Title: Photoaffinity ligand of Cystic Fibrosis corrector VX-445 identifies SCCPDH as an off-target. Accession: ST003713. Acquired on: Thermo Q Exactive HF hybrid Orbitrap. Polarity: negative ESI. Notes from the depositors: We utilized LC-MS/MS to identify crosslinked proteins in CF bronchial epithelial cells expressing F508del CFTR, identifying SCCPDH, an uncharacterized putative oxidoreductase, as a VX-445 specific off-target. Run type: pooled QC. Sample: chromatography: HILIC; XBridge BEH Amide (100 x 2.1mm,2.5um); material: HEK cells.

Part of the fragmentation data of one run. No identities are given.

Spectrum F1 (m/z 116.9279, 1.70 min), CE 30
59.014 17
73.029 4
99.926 31
103.964 3
116.928 100

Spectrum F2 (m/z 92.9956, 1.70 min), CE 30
65.015 13
85.486 8
92.996 100

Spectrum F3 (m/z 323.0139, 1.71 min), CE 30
107.845 28
127.087 100
150.199 23
198.999 68
216.989 33
219.006 37
245.130 52
278.322 27
282.982 47
302.986 56

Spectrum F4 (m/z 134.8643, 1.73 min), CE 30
66.999 5
74.095 4
94.994 4
134.865 100

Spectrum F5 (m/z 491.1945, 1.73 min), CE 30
167.114 2
168.099 6
201.103 3
202.088 12
209.984 2
226.987 2
245.093 100
332.821 2
398.046 2
439.858 2

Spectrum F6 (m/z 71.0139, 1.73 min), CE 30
53.003 15
62.312 7
71.014 100

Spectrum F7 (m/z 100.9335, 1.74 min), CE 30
50.765 19
57.034 65
100.933 100

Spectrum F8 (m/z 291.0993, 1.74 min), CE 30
57.961 31
92.995 29
102.013 30
166.992 72
186.998 100
207.005 65
270.980 57

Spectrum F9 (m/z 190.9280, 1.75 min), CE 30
71.072 10
92.996 10
102.948 100
104.995 17
136.177 9
140.995 9
142.992 27
146.938 22
170.988 39
171.108 8

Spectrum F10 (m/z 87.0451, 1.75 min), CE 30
51.377 42
56.180 44
64.035 42
70.322 49
87.045 100

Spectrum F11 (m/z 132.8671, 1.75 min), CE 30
87.046 3
128.001 4
129.953 3
132.867 100

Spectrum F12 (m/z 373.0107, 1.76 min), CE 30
228.990 100
241.841 53
248.996 71

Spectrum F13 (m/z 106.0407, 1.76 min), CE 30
65.014 44
106.041 100

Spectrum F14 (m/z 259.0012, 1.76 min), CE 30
59.014 49
87.009 43
154.992 78
174.999 100
199.001 37
209.073 32
222.053 29
238.994 88
259.003 62

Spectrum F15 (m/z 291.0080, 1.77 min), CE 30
166.992 24
186.999 100
207.005 65
211.117 32
250.993 40
270.978 26
286.809 22
287.996 29

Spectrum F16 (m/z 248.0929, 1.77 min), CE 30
54.900 3
147.841 4
169.104 14
170.000 3
205.086 25
212.110 4
228.805 3
248.096 100

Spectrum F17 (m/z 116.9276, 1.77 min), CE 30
71.050 21
99.926 27
116.928 100

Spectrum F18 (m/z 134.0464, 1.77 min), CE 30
107.036 22
134.046 100

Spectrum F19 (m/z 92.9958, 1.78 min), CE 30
50.409 7
65.014 9
66.625 8
74.188 7
92.996 100

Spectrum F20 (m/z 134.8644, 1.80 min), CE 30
53.047 2
54.031 3
58.081 3
120.080 2
134.865 100

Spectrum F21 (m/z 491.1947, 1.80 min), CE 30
168.099 8
202.087 11
208.203 2
245.094 100

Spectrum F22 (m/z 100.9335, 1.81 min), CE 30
58.451 22
89.695 26
100.934 100

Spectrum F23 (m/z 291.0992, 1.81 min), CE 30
55.974 22
166.992 39
186.998 100
204.989 44
207.006 31
210.241 37
210.260 30
230.987 25
250.995 24
273.823 24

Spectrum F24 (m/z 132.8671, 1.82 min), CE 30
57.480 2
70.321 2
79.060 2
80.457 2
95.518 2
97.700 2
119.515 2
130.208 3
132.867 100

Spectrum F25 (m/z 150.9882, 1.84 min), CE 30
102.415 12
150.988 100

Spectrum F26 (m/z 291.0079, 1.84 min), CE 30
146.104 29
166.992 51
186.998 100
190.002 25
207.005 56
230.987 49

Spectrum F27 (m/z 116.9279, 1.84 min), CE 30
71.050 67
73.030 5
77.995 2
90.015 2
99.926 24
116.928 100

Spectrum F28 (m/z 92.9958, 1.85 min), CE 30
50.391 7
58.618 7
65.014 11
90.210 8
92.996 100

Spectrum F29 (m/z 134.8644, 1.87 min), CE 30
52.531 2
58.566 2
88.763 3
134.865 100

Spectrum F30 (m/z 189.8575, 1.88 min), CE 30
61.988 18
101.952 10
102.948 7
143.864 100
161.875 66
189.859 9

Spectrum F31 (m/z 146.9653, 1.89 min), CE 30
58.959 3
61.988 100
68.996 5
102.948 4

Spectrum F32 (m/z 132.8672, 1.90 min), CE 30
51.405 3
54.050 3
68.881 3
76.327 3
132.867 100

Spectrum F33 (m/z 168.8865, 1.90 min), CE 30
61.988 8
76.970 5
94.981 3
122.894 76
150.988 100
152.967 14

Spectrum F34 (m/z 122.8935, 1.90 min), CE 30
61.436 54
66.642 50
78.833 69
81.884 50
92.319 54
106.077 54
122.894 100

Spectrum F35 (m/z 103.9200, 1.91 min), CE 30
87.256 11
103.920 100

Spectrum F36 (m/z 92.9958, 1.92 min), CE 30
53.057 9
66.035 10
71.951 12
92.996 100

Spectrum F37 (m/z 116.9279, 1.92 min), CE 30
73.029 100
99.009 9

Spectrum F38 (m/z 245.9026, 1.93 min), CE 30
61.988 100
153.908 3
199.902 33

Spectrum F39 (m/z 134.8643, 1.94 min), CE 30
66.999 3
94.995 3
134.865 100

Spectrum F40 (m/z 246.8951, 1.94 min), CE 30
61.988 100
62.986 7
134.077 4
178.993 5
200.902 31
206.919 4
206.988 10
213.110 5
226.994 11
246.895 38

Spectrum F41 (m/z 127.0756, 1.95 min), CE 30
52.547 93
122.693 100

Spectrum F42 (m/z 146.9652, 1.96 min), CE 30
61.988 100
68.996 3

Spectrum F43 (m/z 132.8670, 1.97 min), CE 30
50.502 4
59.281 4
62.577 3
66.187 3
73.343 3
117.885 3
131.323 4
132.867 100

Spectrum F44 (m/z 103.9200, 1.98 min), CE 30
50.326 5
52.391 5
73.644 5
73.720 5
87.409 5
103.920 100

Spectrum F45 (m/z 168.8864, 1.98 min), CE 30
61.988 10
76.970 3
122.893 82
128.995 5
142.875 2
150.988 100
152.967 14

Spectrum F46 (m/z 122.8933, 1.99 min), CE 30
64.306 94
90.151 96
99.494 100
102.003 100

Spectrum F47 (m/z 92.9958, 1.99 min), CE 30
65.014 19
72.026 11
92.996 100

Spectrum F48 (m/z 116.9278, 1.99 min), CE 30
71.050 2
73.029 100
99.009 8
116.928 4

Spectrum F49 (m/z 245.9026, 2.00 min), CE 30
61.988 100
153.908 3
199.901 34

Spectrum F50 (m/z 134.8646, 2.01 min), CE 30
66.999 4
79.876 3
134.865 100

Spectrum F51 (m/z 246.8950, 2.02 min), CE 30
61.988 100
62.929 3
62.985 5
96.068 3
107.033 3
178.993 5
198.999 4
200.902 30
206.987 7
211.136 4
226.994 13
246.894 37

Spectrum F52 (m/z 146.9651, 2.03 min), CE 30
61.988 100
68.996 3

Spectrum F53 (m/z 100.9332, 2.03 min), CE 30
73.611 22
85.327 21
91.602 21
93.166 20
100.934 100

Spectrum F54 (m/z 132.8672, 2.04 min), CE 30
52.170 3
104.726 4
114.687 3
120.278 3
132.867 100

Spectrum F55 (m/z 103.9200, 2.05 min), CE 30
59.834 7
88.527 6
103.920 100

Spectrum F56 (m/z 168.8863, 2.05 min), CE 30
61.988 12
122.894 100
128.995 2
150.988 63
152.968 9

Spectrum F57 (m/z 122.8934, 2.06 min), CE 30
89.372 38
90.369 34
96.500 39
105.765 32
107.966 35
107.975 35
122.894 100

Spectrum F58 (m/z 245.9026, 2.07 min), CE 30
61.988 100
153.908 2
199.901 31

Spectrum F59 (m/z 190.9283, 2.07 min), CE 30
55.943 9
69.019 7
83.973 8
86.962 8
87.925 8
102.949 100
104.996 12
140.994 10
142.993 26
146.938 19
150.153 10
170.987 31
185.978 8

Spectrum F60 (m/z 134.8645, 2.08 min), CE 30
51.516 2
67.146 3
67.698 3
81.682 2
128.839 3
134.865 100

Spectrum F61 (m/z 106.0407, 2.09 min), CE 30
61.576 16
65.014 47
84.453 17
99.027 20
106.041 100

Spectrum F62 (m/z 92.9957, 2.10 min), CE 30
55.931 10
69.890 13
92.996 100

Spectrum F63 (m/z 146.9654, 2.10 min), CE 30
61.988 100
68.996 5
102.949 3

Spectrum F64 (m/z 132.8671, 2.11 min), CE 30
51.207 2
77.170 2
80.965 3
84.744 3
132.867 100

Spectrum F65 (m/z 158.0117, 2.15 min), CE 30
92.996 5
101.045 5
130.017 100
131.013 36
158.012 12

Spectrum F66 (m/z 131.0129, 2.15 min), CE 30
63.217 52
91.818 57
111.559 66
131.013 100

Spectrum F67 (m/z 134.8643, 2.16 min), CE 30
64.241 4
69.480 3
80.965 13
85.624 4
101.594 4
134.865 100

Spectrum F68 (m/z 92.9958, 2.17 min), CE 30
56.306 10
56.501 10
73.972 10
85.661 10
91.494 10
92.996 100

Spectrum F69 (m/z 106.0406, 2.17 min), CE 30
65.014 100
70.442 48
85.328 47
89.875 53
106.041 77

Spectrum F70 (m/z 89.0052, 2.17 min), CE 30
52.047 87
58.892 100
85.018 86

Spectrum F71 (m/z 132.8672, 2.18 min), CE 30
52.948 6
59.003 4
80.965 6
108.906 5
132.867 100

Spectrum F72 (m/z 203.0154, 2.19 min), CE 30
115.040 4
116.995 3
129.020 47
130.016 28
141.036 13
147.031 2
154.993 3
157.015 100
158.011 69
159.030 2
175.021 3
182.987 8
185.045 4

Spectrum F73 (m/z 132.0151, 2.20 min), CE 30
52.825 86
65.363 100

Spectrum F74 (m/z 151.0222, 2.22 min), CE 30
53.953 16
56.822 14
60.637 15
65.384 14
78.558 14
131.013 100
134.387 15
